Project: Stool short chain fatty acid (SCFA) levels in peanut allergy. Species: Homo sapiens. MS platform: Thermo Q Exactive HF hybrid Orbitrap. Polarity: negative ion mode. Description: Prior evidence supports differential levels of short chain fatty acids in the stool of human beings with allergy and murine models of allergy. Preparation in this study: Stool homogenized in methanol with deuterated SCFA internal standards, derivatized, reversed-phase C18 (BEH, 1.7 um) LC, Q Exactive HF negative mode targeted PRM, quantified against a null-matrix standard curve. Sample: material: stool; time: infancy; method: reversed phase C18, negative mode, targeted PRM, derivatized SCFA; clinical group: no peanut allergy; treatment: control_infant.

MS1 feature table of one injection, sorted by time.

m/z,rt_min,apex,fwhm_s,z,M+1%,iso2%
301.032,9.64,5.6e3,3,-,-,-
247.924,9.64,7.1e3,13,-,-,-
200.919,9.64,7.0e3,4,-,-,-
228.909,9.64,5.7e3,4,-,-,-
184.895,9.65,7.6e3,4,-,-,-
174.914,9.65,7.5e3,3,-,-,-
356.831,9.65,7.1e3,5,-,-,-
297.017,9.65,7.3e3,6,-,-,-
174.997,9.65,6.8e3,2,-,-,-
224.921,9.65,6.7e3,7,-,-,-
449.276,9.65,6.0e3,1,-,-,-
437.276,9.66,1.7e4,12,-,-,-
286.976,9.66,1.5e4,9,-,-,-
387.010,9.66,6.4e3,8,-,-,-
164.928,9.66,1.0e4,4,-,-,-
345.018,9.66,7.8e3,14,-,-,-
248.080,9.66,7.6e3,5,-,-,-
261.893,9.66,7.0e3,6,-,-,-
199.002,9.66,6.5e3,3,-,-,-
346.998,9.66,5.8e3,2,-,-,-
267.010,9.67,9.2e3,44,-,-,-
290.992,9.67,8.5e3,11,-,-,-
170.987,9.67,8.5e3,2,-,-,-
154.918,9.67,8.5e3,18,-,-,-
173.081,9.67,6.9e3,8,-,-,-
333.939,9.67,6.8e3,3,-,-,-
237.077,9.67,6.5e3,2,-,-,-
249.016,9.67,6.2e3,4,-,-,-
254.892,9.67,6.1e3,5,-,-,-
216.013,9.67,6.1e3,1,-,-,-
171.066,9.67,5.8e3,4,-,-,-
266.152,9.67,1.2e4,18,-,-,-
372.096,9.68,6.3e3,1,-,-,-
345.077,9.68,9.0e3,2,-,-,-
227.967,9.68,6.2e3,3,-,-,-
355.105,9.68,1.4e4,2,-,-,-
234.934,9.68,7.1e3,4,-,-,-
443.017,9.68,6.2e3,4,-,-,-
322.887,9.68,5.6e3,5,-,-,-
318.093,9.69,2.6e4,3,-,-,-
261.017,9.69,1.4e4,14,-,-,-
174.997,9.69,1.0e4,3,-,-,-
302.899,9.69,7.1e3,15,-,-,-
364.878,9.69,6.4e3,2,-,-,-
333.055,9.70,7.6e3,11,-,-,-
236.979,9.70,6.6e3,6,-,-,-
164.895,9.70,6.5e3,2,-,-,-
235.990,9.71,1.4e4,2,-,-,-
318.875,9.71,6.3e3,5,-,-,-
405.001,9.71,5.9e3,4,-,-,-
466.998,9.71,5.7e3,2,-,-,-
262.996,9.71,7.1e3,3,-,-,-
453.287,9.71,6.9e3,2,-,-,-
277.011,9.71,6.0e3,7,-,-,-
245.005,9.71,6.0e3,3,-,-,-
375.239,9.71,8.9e3,4,-,-,-
199.001,9.71,6.5e3,6,-,-,-
222.088,9.71,6.1e3,5,-,-,-
195.005,9.71,5.7e3,4,-,-,-
168.002,9.71,5.5e3,3,-,-,-
382.995,9.72,7.9e3,3,-,-,-
359.999,9.72,6.5e3,6,-,-,-
377.045,9.72,6.3e3,6,-,-,-
329.043,9.72,5.9e3,2,-,-,-
431.229,9.72,9.4e3,3,-,-,-
361.014,9.72,6.7e3,4,-,-,-
174.998,9.73,1.2e4,4,-,-,-
174.915,9.73,6.7e3,2,-,-,-
495.029,9.73,7.7e3,55,-,-,-
224.921,9.73,6.7e3,9,-,-,-
365.045,9.73,6.3e3,7,-,-,-
266.990,9.73,6.3e3,5,-,-,-
345.038,9.74,8.6e3,17,-,-,-
367.040,9.74,6.8e3,2,-,-,-
343.868,9.74,1.1e4,77,-,-,-
272.997,9.74,9.2e3,16,-,-,-
299.033,9.74,7.8e3,4,-,-,-
477.039,9.74,6.4e3,6,-,-,-
258.981,9.74,5.7e3,3,-,-,-
192.041,9.75,2.4e4,4,-,-,-
364.878,9.75,6.5e3,2,-,-,-
235.098,9.75,6.4e3,4,-,-,-
242.875,9.75,5.9e3,3,-,-,-
251.031,9.75,5.6e3,4,-,-,-
235.990,9.76,1.4e4,8,-,-,-
471.243,9.76,1.0e4,5,-,-,-
316.987,9.76,6.7e3,5,-,-,-
429.001,9.76,5.5e3,2,-,-,-
406.021,9.76,5.9e3,2,-,-,-
245.002,9.77,1.1e4,17,-,-,-
289.008,9.77,8.8e3,19,-,-,-
224.996,9.77,8.8e3,21,-,-,-
262.994,9.77,7.4e3,5,-,-,-
176.952,9.77,6.2e3,3,-,-,-
335.054,9.77,9.6e3,59,-,-,-
399.027,9.77,7.6e3,14,-,-,-
304.918,9.77,6.9e3,8,-,-,-
228.909,9.77,6.8e3,8,-,-,-
287.017,9.78,1.6e4,23,-,-,-
413.006,9.78,7.5e3,17,-,-,-
